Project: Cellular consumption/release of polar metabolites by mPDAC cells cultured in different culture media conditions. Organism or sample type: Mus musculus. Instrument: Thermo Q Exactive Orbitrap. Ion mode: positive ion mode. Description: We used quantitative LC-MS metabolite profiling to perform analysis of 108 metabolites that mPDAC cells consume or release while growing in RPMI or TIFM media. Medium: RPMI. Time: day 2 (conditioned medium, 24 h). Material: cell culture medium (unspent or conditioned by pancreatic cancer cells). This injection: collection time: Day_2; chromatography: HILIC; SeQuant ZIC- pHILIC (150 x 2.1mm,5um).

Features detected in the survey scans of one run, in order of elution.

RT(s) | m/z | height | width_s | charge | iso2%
530 | 180.087 | 1.5e5 | 25 | - | -
530 | 229.130 | 9.0e4 | 11 | - | -
530 | 203.103 | 5.6e4 | 25 | - | -
530 | 291.119 | 5.4e4 | 19 | - | -
531 | 168.077 | 4.3e5 | 13 | 1 | -
531 | 211.130 | 1.3e5 | 13 | - | -
531 | 150.634 | 1.2e5 | 10 | - | -
531 | 299.204 | 6.2e4 | 27 | - | -
531 | 192.144 | 6.0e4 | 10 | - | -
531 | 266.127 | 5.9e4 | 12 | - | -
531 | 279.120 | 5.9e4 | 11 | - | -
531 | 522.874 | 5.3e4 | 40 | - | -
531 | 198.191 | 4.9e4 | 15 | - | -
531 | 171.105 | 4.3e4 | 7 | - | -
532 | 289.153 | 4.0e5 | 12 | - | -
532 | 136.043 | 1.9e5 | 49 | - | -
532 | 300.260 | 1.4e5 | 12 | - | -
532 | 164.092 | 1.2e5 | 19 | - | -
532 | 189.088 | 8.4e4 | 15 | - | -
532 | 280.155 | 8.3e4 | 19 | - | -
532 | 122.027 | 6.3e4 | 13 | - | -
532 | 154.117 | 5.1e4 | 8 | - | -
533 | 147.077 | 7.9e4 | 29 | - | -
533 | 240.087 | 4.5e4 | 11 | - | -
535 | 231.146 | 4.6e5 | 13 | 1 | -
535 | 283.141 | 1.8e5 | 14 | - | -
535 | 212.114 | 1.2e5 | 8 | - | -
535 | 205.069 | 1.0e5 | 12 | - | -
535 | 204.087 | 7.4e4 | 12 | - | -
535 | 197.151 | 6.0e4 | 12 | - | -
536 | 357.136 | 1.3e5 | 11 | - | -
536 | 244.119 | 1.2e5 | 56 | - | -
536 | 263.136 | 9.4e4 | 10 | - | -
536 | 134.118 | 4.4e4 | 33 | - | -
537 | 253.079 | 1.2e5 | 13 | - | -
537 | 226.108 | 7.8e4 | 18 | - | -
538 | 301.151 | 9.5e4 | 16 | - | -
539 | 309.130 | 5.6e5 | 12 | 1 | -
539 | 722.978 | 9.0e4 | 6 | - | -
539 | 337.135 | 5.0e4 | 14 | - | -
539 | 302.156 | 4.6e4 | 13 | - | -
541 | 320.167 | 5.3e5 | 13 | - | -
541 | 687.203 | 2.2e5 | 13 | - | -
541 | 376.898 | 8.3e4 | 12 | - | -
541 | 213.095 | 7.4e4 | 13 | - | -
541 | 724.976 | 7.3e4 | 8 | - | -
541 | 720.981 | 7.2e4 | 6 | - | -
541 | 378.895 | 5.3e4 | 6 | - | -
542 | 718.023 | 2.6e5 | 18 | - | -
542 | 720.020 | 2.3e5 | 17 | - | -
544 | 264.109 | 5.5e5 | 20 | 1 | -
544 | 353.233 | 1.1e5 | 13 | - | -
544 | 246.098 | 8.6e4 | 21 | - | -
544 | 198.011 | 4.7e4 | 19 | - | -
545 | 605.065 | 5.8e4 | 10 | - | -
545 | 345.003 | 4.5e4 | 13 | - | -
547 | 709.074 | 6.2e5 | 13 | - | -
547 | 553.060 | 7.6e4 | 10 | - | -
547 | 872.077 | 6.4e4 | 10 | - | -
547 | 313.984 | 6.3e4 | 12 | - | -
547 | 226.069 | 5.7e4 | 12 | - | -
547 | 607.061 | 5.4e4 | 11 | - | -
547 | 212.109 | 5.0e4 | 8 | - | -
547 | 871.079 | 4.9e4 | 10 | - | -
548 | 873.076 | 1.2e5 | 10 | 1 | 70
548 | 721.056 | 9.9e4 | 14 | - | -
548 | 340.048 | 8.9e4 | 11 | - | -
548 | 554.057 | 6.2e4 | 11 | 1 | -
548 | 336.054 | 6.2e4 | 11 | - | -
548 | 285.048 | 6.1e4 | 10 | - | -
548 | 79.229 | 6.1e4 | 10 | - | -
548 | 177.044 | 5.5e4 | 10 | - | -
548 | 499.058 | 5.5e4 | 13 | - | -
548 | 179.041 | 5.3e4 | 10 | - | -
548 | 870.080 | 5.0e4 | 7 | - | -
548 | 79.007 | 4.8e4 | 11 | - | -
548 | 79.451 | 4.6e4 | 11 | - | -
548 | 342.045 | 4.6e4 | 11 | - | -
548 | 551.064 | 4.4e4 | 7 | - | -
549 | 707.076 | 1.6e5 | 12 | - | -
549 | 338.051 | 1.0e5 | 13 | - | -
549 | 552.062 | 8.2e4 | 11 | - | -
550 | 446.055 | 6.2e4 | 10 | - | -
550 | 710.072 | 6.0e4 | 11 | - | -
550 | 444.057 | 5.6e4 | 13 | - | -
551 | 343.006 | 4.9e4 | 13 | - | -
553 | 716.026 | 2.7e5 | 17 | - | -
553 | 212.106 | 1.4e5 | 40 | - | -
553 | 722.018 | 1.3e5 | 17 | - | -
554 | 135.067 | 1.1e5 | 17 | - | -
554 | 284.124 | 5.8e4 | 17 | - | -
554 | 248.144 | 5.2e4 | 9 | - | -
555 | 227.125 | 4.7e5 | 9 | - | -
555 | 212.113 | 3.9e5 | 8 | - | -
555 | 254.116 | 3.2e5 | 9 | - | -
555 | 271.142 | 1.7e5 | 7 | - | -
555 | 236.105 | 1.6e5 | 8 | - | -
555 | 380.049 | 1.6e5 | 9 | - | -
555 | 204.057 | 1.4e5 | 8 | - | -
555 | 310.311 | 1.2e5 | 19 | - | -
555 | 179.104 | 1.2e5 | 12 | - | -
555 | 295.114 | 1.2e5 | 11 | - | -
555 | 148.112 | 1.1e5 | 6 | - | -
555 | 129.104 | 1.1e5 | 9 | - | -
555 | 348.171 | 1.0e5 | 5 | - | -
555 | 238.119 | 1.0e5 | 7 | - | -
555 | 422.104 | 8.3e4 | 6 | - | -
555 | 229.200 | 7.9e4 | 8 | - | -
555 | 261.138 | 7.9e4 | 6 | - | -
555 | 187.108 | 6.1e4 | 6 | - | -
556 | 131.091 | 5.9e5 | 11 | - | -
556 | 147.115 | 5.7e5 | 12 | - | -
556 | 278.124 | 4.9e5 | 17 | - | -
556 | 136.079 | 4.2e5 | 9 | - | -
556 | 300.120 | 2.8e5 | 8 | - | -
556 | 212.087 | 2.0e5 | 13 | - | -
556 | 280.166 | 1.9e5 | 78 | - | -
556 | 149.115 | 1.8e5 | 12 | - | -
556 | 244.119 | 1.6e5 | 13 | - | -
556 | 209.073 | 1.3e5 | 8 | - | -
556 | 139.087 | 1.3e5 | 6 | - | -
556 | 245.083 | 1.2e5 | 7 | - | -
556 | 336.327 | 9.9e4 | 60 | - | -
556 | 250.100 | 9.5e4 | 6 | - | -
556 | 308.030 | 8.7e4 | 7 | - | -
556 | 212.128 | 8.5e4 | 9 | - | -
556 | 250.988 | 6.2e4 | 8 | - | -
557 | 264.054 | 4.9e5 | 26 | - | -
557 | 247.141 | 4.2e5 | 18 | - | -
557 | 120.102 | 3.6e5 | 6 | - | -
557 | 285.169 | 2.3e5 | 8 | - | -
557 | 164.030 | 1.5e5 | 11 | - | -
557 | 235.081 | 1.2e5 | 8 | - | -
557 | 307.114 | 1.2e5 | 8 | - | -
557 | 193.095 | 1.0e5 | 8 | - | -
557 | 259.191 | 9.0e4 | 7 | - | -
557 | 406.986 | 8.0e4 | 7 | - | -
558 | 339.346 | 3.9e5 | 20 | - | -
558 | 212.085 | 2.4e5 | 13 | - | -
558 | 304.047 | 2.2e5 | 14 | - | -
558 | 331.154 | 1.5e5 | 11 | - | -
558 | 121.063 | 1.5e5 | 11 | - | -
558 | 176.093 | 1.3e5 | 9 | - | -
558 | 320.968 | 8.2e4 | 7 | - | -
558 | 282.110 | 7.3e4 | 7 | - | -
560 | 169.134 | 2.7e5 | 64 | - | -
560 | 358.198 | 2.2e5 | 7 | - | -
560 | 123.076 | 1.8e5 | 11 | - | -
560 | 281.031 | 8.7e4 | 7 | - | -
560 | 165.106 | 8.0e4 | 6 | - | -
560 | 280.155 | 7.7e4 | 11 | - | -
560 | 330.203 | 7.7e4 | 7 | - | -
560 | 117.451 | 7.2e4 | 6 | - | -
561 | 259.141 | 2.4e5 | 8 | - | -
561 | 201.137 | 2.3e5 | 13 | - | -
561 | 315.159 | 1.7e5 | 28 | - | -
561 | 86.066 | 1.5e5 | 6 | - | -
561 | 252.145 | 1.2e5 | 21 | - | -
561 | 222.113 | 1.1e5 | 14 | - | -
562 | 162.104 | 5.3e5 | 11 | - | -
562 | 106.069 | 2.0e5 | 9 | - | -
562 | 164.067 | 1.8e5 | 14 | - | -
562 | 488.179 | 1.7e5 | 7 | - | -
562 | 400.245 | 1.7e5 | 18 | - | -
562 | 77.070 | 1.7e5 | 12 | - | -
562 | 200.041 | 1.7e5 | 12 | - | -
562 | 76.076 | 1.6e5 | 17 | - | -
562 | 310.171 | 1.3e5 | 14 | - | -
562 | 308.116 | 1.2e5 | 8 | - | -
562 | 186.077 | 1.1e5 | 7 | - | -
562 | 103.087 | 1.0e5 | 11 | - | -
562 | 411.557 | 9.6e4 | 6 | - | -
562 | 85.260 | 6.6e4 | 7 | - | -
563 | 213.094 | 2.2e5 | 31 | - | -
563 | 553.882 | 2.1e5 | 7 | - | -
563 | 138.067 | 1.7e5 | 6 | - | -
563 | 138.021 | 1.6e5 | 7 | - | -
563 | 271.403 | 1.4e5 | 6 | - | -
563 | 84.064 | 1.0e5 | 15 | - | -
563 | 85.172 | 1.0e5 | 9 | - | -
563 | 98.812 | 9.6e4 | 9 | - | -
563 | 211.763 | 8.8e4 | 8 | - | -
564 | 82.053 | 5.5e5 | 12 | - | -
564 | 184.079 | 4.7e5 | 11 | - | -
564 | 164.102 | 3.9e5 | 12 | - | -
564 | 214.100 | 3.4e5 | 26 | - | -
564 | 268.104 | 2.1e5 | 15 | - | -
564 | 85.058 | 1.2e5 | 18 | - | -
564 | 98.798 | 1.2e5 | 19 | - | -
564 | 340.981 | 1.2e5 | 12 | - | -
564 | 340.618 | 1.0e5 | 12 | - | -
564 | 82.284 | 9.5e4 | 9 | - | -
564 | 260.902 | 8.3e4 | 8 | - | -
565 | 105.074 | 5.4e5 | 33 | - | -
565 | 86.066 | 2.4e5 | 8 | - | -
565 | 668.044 | 2.1e5 | 8 | - | -
565 | 168.097 | 2.0e5 | 8 | - | -
565 | 188.474 | 1.5e5 | 8 | - | -
565 | 234.055 | 1.5e5 | 12 | - | -
565 | 163.108 | 1.4e5 | 15 | - | -
